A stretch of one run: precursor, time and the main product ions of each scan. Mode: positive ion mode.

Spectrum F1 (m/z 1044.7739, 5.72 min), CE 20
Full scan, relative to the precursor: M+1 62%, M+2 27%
415.268  10000
239.236  4604
1044.777  2605
335.255  2468
240.243  1254
613.477  1141
437.250  1080
416.272  1011
261.219  833
313.277  710
614.477  564
416.254  534
237.222  527
109.102  506
397.258  439
437.224  437
438.274  432
323.256  388

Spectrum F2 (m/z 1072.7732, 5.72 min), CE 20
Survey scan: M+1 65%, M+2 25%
465.248  10000
1072.782  2284
239.236  1815
573.480  1443
466.252  1172
237.217  723
466.269  681
799.496  677
466.233  620
335.254  591
261.214  519
447.248  513
313.269  476
261.224  474
240.239  447
313.249  439
777.515  421
467.235  412

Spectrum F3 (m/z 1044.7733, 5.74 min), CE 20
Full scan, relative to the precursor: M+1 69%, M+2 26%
415.266  10000
239.236  9702
415.283  5986
1044.787  4868
335.256  4651
313.276  3135
416.271  2827
437.243  2644
259.203  2148
437.261  1890
397.263  1866
611.472  1748
173.134  1683
237.215  1554
355.220  1465
261.228  1459
261.212  1375
573.483  1356

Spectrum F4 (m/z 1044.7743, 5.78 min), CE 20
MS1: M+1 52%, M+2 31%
415.270  10000
437.256  7065
335.249  5869
313.270  5557
239.242  3210
161.134  3142
355.222  2988
416.266  2988
261.229  2871
239.229  2600
419.250  2571
237.224  2443
289.223  2390
261.216  2196
173.136  2078
346.240  1923
573.476  1653
344.258  1637

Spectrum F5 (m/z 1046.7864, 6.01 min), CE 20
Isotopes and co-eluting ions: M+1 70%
1046.790  10000
415.269  9849
239.236  6377
383.218  5361
615.514  2844
439.261  2773
237.218  2458
416.267  2245
335.258  2032
313.278  2000
277.200  1959
345.230  1788
357.214  1755
337.287  1626
397.267  1621
173.129  1534
331.254  1335
357.252  1305

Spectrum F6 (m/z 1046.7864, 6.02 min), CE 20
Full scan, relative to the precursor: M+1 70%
314.280  10000
239.236  3875
415.264  3521
237.209  3269
159.122  2727
337.273  2705
415.243  2620
376.235  1904
416.283  1884
261.226  1801
403.226  1646
415.289  1602
629.540  1602
263.193  1559
575.493  1472
324.267  1450
347.256  1385
345.227  1234

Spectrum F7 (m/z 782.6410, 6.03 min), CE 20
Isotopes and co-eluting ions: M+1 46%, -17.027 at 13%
151.074  10000
184.073  8569
109.103  4790
175.151  3367
189.161  3252
123.119  3064
163.150  2915
149.131  2773
201.164  2489
205.125  2384
143.079  2356
229.114  2096
121.099  2040
327.287  2034
229.195  1864
313.304  1835
271.232  1763
143.095  1691

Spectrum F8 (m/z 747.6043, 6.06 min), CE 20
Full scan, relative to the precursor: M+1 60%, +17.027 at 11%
747.604  10000
151.073  4565
161.115  1201
149.127  1132
175.146  1118
121.100  963
149.138  838
163.151  692
177.164  670
205.123  659
147.116  618
123.114  597
109.098  575
173.139  568
203.109  550
191.105  535
119.087  531
187.147  514

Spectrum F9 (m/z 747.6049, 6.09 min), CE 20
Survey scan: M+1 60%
151.076  10000
109.101  5034
273.240  3727
199.144  3047
121.103  2606
123.117  2252
135.116  2238
137.128  1870
147.114  1840
638.442  1786
229.119  1743
217.192  1741
257.224  1714
163.150  1516
165.090  1487
274.198  1487
735.111  1459
325.292  1417

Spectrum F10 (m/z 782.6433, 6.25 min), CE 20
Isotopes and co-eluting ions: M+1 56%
151.075  10000
184.071  7949
149.131  4561
135.117  3755
149.139  2986
229.183  2673
108.087  2252
121.098  1947
217.126  1886
237.155  1849
163.146  1776
121.105  1718
229.125  1639
231.142  1501
747.631  1447
623.469  1300
537.410  1263
171.119  1245

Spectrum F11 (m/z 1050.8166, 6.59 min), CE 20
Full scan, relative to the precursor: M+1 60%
415.268  10000
239.240  3931
416.273  2500
341.293  1288
443.305  1254
341.308  1229
601.520  1152
444.296  1118
335.254  1096
159.028  1006
261.219  991
1050.801  867
267.262  768
237.232  698
240.242  685
397.268  638
619.538  547
237.220  504

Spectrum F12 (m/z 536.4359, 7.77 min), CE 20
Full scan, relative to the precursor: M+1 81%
159.109  10000
119.084  8906
444.364  8726
133.103  8213
131.079  7441
171.118  7168
121.101  6934
197.129  6396
187.144  6079
147.116  5991
105.071  5962
161.131  5786
203.180  5728
145.099  4988
198.126  4700
159.125  4143
135.119  3933
157.095  3840

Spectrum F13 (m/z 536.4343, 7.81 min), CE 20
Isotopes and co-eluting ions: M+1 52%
133.094  10000
177.161  9873
119.089  8242
171.114  7607
119.075  7188
159.116  7104
145.102  6978
121.101  6582
199.150  6089
105.070  5596
239.180  5527
444.374  5151
173.134  4963
185.132  4636
536.440  4380
161.136  4331
147.118  4285
183.115  4192

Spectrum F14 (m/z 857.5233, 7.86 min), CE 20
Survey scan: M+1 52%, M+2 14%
857.524  10000
855.531  1382
855.483  748
246.044  241
314.099  111
244.036  109
312.020  86
584.440  82
246.027  77
310.026  76
803.858  76
312.005  70
246.057  63
447.136  62
381.163  59
650.627  58
853.364  58
353.076  56

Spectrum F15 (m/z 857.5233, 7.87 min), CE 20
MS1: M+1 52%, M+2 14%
857.519  10000
855.527  1503
246.039  332
244.041  330
666.322  249
311.998  136
310.012  134
771.595  124
246.270  111
434.521  109
312.097  108
314.100  107
312.021  92
673.200  80
245.039  73
312.111  72
313.022  68
470.037  63

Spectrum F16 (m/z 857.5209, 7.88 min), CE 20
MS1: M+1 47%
857.521  10000
855.522  1519
244.040  204
246.034  154
203.077  92
518.632  73
379.154  69
244.015  66
312.008  58
393.160  54
313.003  52

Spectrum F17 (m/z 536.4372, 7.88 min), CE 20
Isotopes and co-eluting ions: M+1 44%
157.096  10000
109.102  6553
119.084  4749
145.103  4048
147.120  4021
107.088  3733
444.363  3342
161.142  3303
183.115  3245
171.113  3110
308.240  3066
169.102  2976
227.173  2910
225.162  2756
251.172  2732
211.146  2668
175.146  2532
267.211  2466

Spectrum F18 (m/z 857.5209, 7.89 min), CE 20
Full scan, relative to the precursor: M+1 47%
857.516  10000
855.523  2137
246.040  356
244.032  178
718.661  164
855.393  155
379.075  152
312.082  151
771.608  128
314.106  118
312.011  99
245.015  95
773.604  83
381.155  76
244.048  73
467.197  69
271.150  66
312.102  66

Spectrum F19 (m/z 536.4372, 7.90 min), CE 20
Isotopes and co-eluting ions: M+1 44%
119.085  10000
133.100  9751
444.384  6846
189.155  6509
170.100  5391
145.093  4861
173.132  4609
183.123  4434
171.120  4360
145.102  4082
109.099  3894
183.113  3848
168.101  3457
187.149  3428
122.106  3396
121.100  3250
239.187  3240
161.134  3179

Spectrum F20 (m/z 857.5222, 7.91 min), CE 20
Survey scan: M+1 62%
857.521  10000
855.516  2625
246.041  342
572.339  246
314.092  242
244.037  158
245.042  151
310.010  132
312.098  129
311.012  120
245.029  117
840.983  117
312.072  105
509.281  86
855.408  86
380.055  85
314.112  76
514.185  76

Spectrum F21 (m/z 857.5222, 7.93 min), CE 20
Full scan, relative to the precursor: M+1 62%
857.524  10000
855.540  663
855.492  548
256.024  228
244.029  150
380.060  130
377.006  122
327.118  119
310.001  110
246.039  103
245.048  89
312.024  86
312.010  83
203.094  75
243.216  75
584.309  68
314.096  68
381.154  67

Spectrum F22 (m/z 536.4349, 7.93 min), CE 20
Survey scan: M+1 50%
119.087  10000
213.159  8843
121.103  6509
169.109  6206
185.132  5503
161.132  5488
281.056  5269
157.103  5210
171.121  4744
183.114  4729
105.069  4258
107.086  4153
147.119  3911
444.380  3586
223.147  3574
120.096  3213
268.214  3213
241.199  3069

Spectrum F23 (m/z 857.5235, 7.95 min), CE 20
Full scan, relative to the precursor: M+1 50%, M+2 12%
857.521  10000
855.506  1392
246.040  528
834.119  378
314.102  293
312.014  269
798.501  269
244.041  257
310.008  216
769.514  186
584.173  184
520.565  160
312.104  139
245.039  123
531.243  117
656.729  117
676.967  115
246.027  112

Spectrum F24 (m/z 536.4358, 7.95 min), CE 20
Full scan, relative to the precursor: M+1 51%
119.081  10000
175.154  7734
157.103  6118
215.181  5190
169.100  4824
147.117  4124
185.123  3828
210.143  3557
159.116  3489
444.374  3486
145.099  2991
173.129  2426
445.387  2399
183.117  2386
173.137  2102
211.148  2048
444.346  1901
447.371  1860

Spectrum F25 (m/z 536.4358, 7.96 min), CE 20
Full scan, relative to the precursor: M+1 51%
121.101  10000
107.089  8433
444.358  6929
175.146  6631
159.115  6318
444.387  6104
220.118  4978
173.131  4893
105.074  4807
119.087  4243
133.099  4199
170.112  3896
145.102  3853
223.151  3594
195.111  3420
239.192  3420
434.194  3291
129.076  3159

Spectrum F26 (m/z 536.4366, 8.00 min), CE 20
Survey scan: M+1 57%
121.099  10000
266.199  8672
183.117  7656
107.090  5044
175.142  4346
175.151  3982
158.108  3628
225.157  3452
133.100  3442
145.098  3320
209.132  3123
211.148  3054
337.277  3008
444.387  2805
189.172  2778
177.176  2771
230.200  2744
109.098  2700

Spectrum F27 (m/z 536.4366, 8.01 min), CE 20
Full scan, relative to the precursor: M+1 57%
161.129  10000
147.114  7358
157.094  7158
189.169  6904
159.119  5278
177.161  4771
173.138  4468
121.100  4429
175.145  4417
444.363  4417
195.118  4265
131.075  3806
183.118  3806
197.128  3655
209.134  3621
105.065  3401
187.148  3350
143.085  3298

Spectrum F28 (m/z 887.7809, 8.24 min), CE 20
657.521  10000
557.223  8203
424.318  7437
606.546  7437
611.228  7178
392.387  6665
548.231  6411
574.477  6411
671.844  6152
328.302  5898
683.511  5898
829.726  5640
703.391  5127
845.959  5127
333.256  4871
553.757  4871
601.543  4871
871.556  4871

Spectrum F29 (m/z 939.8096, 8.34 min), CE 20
332.265  10000
330.921  9131

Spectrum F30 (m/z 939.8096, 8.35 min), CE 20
904.632  10000
124.119  3210
756.943  2346

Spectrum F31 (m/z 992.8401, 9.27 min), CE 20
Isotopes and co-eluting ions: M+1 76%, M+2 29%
151.077  10000
135.117  3162
748.610  2610
747.616  2585
149.132  2534
109.100  2388
747.589  2385
175.148  2378
161.134  2096
147.117  1892
203.176  1759
177.165  1534
337.278  1470
119.084  1445
189.168  1423
145.106  1418
123.116  1401
163.147  1310

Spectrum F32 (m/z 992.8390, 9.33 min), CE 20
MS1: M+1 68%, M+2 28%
151.076  10000
747.607  3723
748.603  3335
109.102  3198
119.086  2242
189.164  1951
992.843  1644
159.116  1622
297.187  1576
203.178  1561
147.122  1516
137.136  1501
107.088  1494
191.107  1481
121.101  1476
135.116  1458
149.132  1449
532.495  1416

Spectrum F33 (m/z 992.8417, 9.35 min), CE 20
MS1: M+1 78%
151.074  10000
747.614  4465
109.099  3735
188.095  3521
149.134  3438
748.611  3018
377.258  2915
189.166  2849
229.123  2415
203.182  2393
135.116  2170
107.083  2148
203.095  1932
159.120  1831
175.154  1603
215.175  1521
163.151  1483
255.139  1476

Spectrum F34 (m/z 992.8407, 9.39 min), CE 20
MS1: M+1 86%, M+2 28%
229.124  10000
151.074  8125
119.085  6089
201.174  5918
748.599  4800
121.101  4587
191.100  3762
161.132  3044
177.166  2391
121.089  2284
163.146  1973
135.123  1964
747.570  1957
189.165  1923
749.608  1705
149.137  1477
191.187  1454
203.172  1426

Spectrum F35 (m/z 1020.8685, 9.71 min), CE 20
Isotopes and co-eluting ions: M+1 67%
151.078  10000
748.601  5889
203.177  5503
747.609  5249
163.151  3792
189.164  2384
135.123  2244
149.130  1886
229.119  1874
175.153  1814
137.132  1794
229.204  1750
191.109  1627
135.117  1594
231.146  1459
529.402  1367
309.254  1321
123.120  1274

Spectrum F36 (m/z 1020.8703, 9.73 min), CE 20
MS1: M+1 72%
151.076  10000
747.610  6270
458.335  5020
350.267  4016
121.100  3210
123.119  2964
149.133  2710
748.622  2637
147.119  2478
109.106  2334
217.194  2236
189.153  2057
161.137  2048
215.183  2032
187.148  1949
748.588  1846
163.146  1842
109.099  1798

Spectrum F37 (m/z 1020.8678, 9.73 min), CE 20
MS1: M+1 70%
151.077  10000
747.620  4072
163.153  3030
748.606  3025
147.122  2710
189.163  2551
107.087  2527
123.119  2467
149.136  2324
109.104  2140
216.184  2086
201.165  2019
175.150  1982
231.136  1892
152.074  1881
215.182  1862
157.100  1805
213.161  1786

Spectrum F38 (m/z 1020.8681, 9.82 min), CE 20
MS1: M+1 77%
151.077  10000
747.603  5181
748.608  4607
149.130  3650
229.122  3530
109.101  3496
175.151  3335
175.083  2617
135.113  2507
201.166  2219
191.182  2168
381.361  1986
213.167  1973
133.105  1882
189.166  1879
123.116  1720
159.119  1687
177.164  1675

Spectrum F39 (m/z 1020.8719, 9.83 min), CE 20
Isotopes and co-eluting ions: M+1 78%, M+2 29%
151.078  10000
177.128  3909
747.595  3811
123.120  3518
163.153  3362
109.100  2935
748.598  2637
137.134  2401
177.166  2264
161.132  2063
189.173  2007
149.137  1851
191.111  1469
309.181  1423
149.126  1404
203.185  1329
121.098  1324
133.098  1318

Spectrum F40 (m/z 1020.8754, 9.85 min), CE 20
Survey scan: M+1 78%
151.074  10000
747.629  3430
146.106  2688
149.134  2666
747.599  2600
109.105  2318
189.163  2238
125.129  2052
201.166  1842
229.114  1810
190.094  1750
121.103  1715
229.126  1655
258.161  1588
255.198  1288
748.620  1276
218.198  1171
271.223  1147

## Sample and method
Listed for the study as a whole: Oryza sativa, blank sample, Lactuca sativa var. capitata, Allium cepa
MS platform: Waters Xevo G2 Q-Tof
Sample: organism: Momordica charantia var. pavel; tissue: leaf, stem; growth med: soil (promix and vermiculite)
Project: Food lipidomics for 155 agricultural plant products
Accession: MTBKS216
